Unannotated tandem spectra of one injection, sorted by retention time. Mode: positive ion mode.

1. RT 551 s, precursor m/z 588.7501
117.0920:100 87.0432:74 389.2631:74 244.1624:57 157.1017:54 215.1484:53 247.8288:53 447.2970:49 313.1968:46 306.2052:43

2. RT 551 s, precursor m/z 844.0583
844.0571:100 841.5764:33 841.0798:26 87.0431:19 842.0859:16 820.5591:8 337.0989:4 821.0551:4 533.3294:4 840.9108:3

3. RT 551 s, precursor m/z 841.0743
841.0757:100 87.0439:77 820.5582:35 821.0506:27 839.1043:26 838.5991:20 337.1050:16 839.2508:15 837.5946:13 117.0890:12

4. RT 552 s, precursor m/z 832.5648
87.0435:100 203.1288:63 200.1186:50 117.0926:31 229.1411:27 829.5523:26 663.4957:19 258.1604:19 261.1674:17 81.0320:17

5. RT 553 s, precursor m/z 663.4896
663.4952:100 495.2590:21 661.4617:21 325.2233:19 551.3281:16 253.1598:14 337.1095:13 421.2699:12 383.1244:12 660.6049:12

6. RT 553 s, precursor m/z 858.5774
858.5834:100 186.1227:35 447.2967:33 233.1726:33 215.1448:31 563.3754:31 117.0897:31 331.2184:30 505.3438:28 175.1322:25

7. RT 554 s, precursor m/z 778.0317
775.5629:100 87.0429:73 117.0891:54 776.5266:37 776.0649:37 157.1272:35 775.0589:33 775.5025:33 235.1563:30 337.0999:29

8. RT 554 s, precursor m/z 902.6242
902.6204:100 900.1440:24 900.6564:14 175.1294:13 87.0436:12 587.5638:11 815.5411:8 735.6534:8 793.5076:8 899.6605:7

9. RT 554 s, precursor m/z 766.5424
764.5148:100 764.8584:79 763.8401:70 764.2011:66 763.5096:58 763.0091:35 762.5144:30 764.0218:28 101.0691:23 117.0905:23

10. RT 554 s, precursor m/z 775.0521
772.5277:100 87.0429:84 365.1317:80 356.9987:75 771.6527:66 284.6927:61 771.5009:61 348.7823:59 772.0241:58 430.2861:55

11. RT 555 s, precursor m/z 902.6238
902.6237:100 900.1577:19 900.6312:17 175.1331:6 898.6716:6 117.0888:6 899.6584:6 264.1868:5 233.1799:5 899.6295:5

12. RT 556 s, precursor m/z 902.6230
902.6259:100 900.1445:21 900.6544:18 117.0889:7 186.1263:6 81.0295:5 175.1338:4 900.2816:4 588.5491:3 899.6261:3

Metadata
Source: Homo sapiens
MS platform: maXis
Material: feces
Study: Danone fermentation study
Accession: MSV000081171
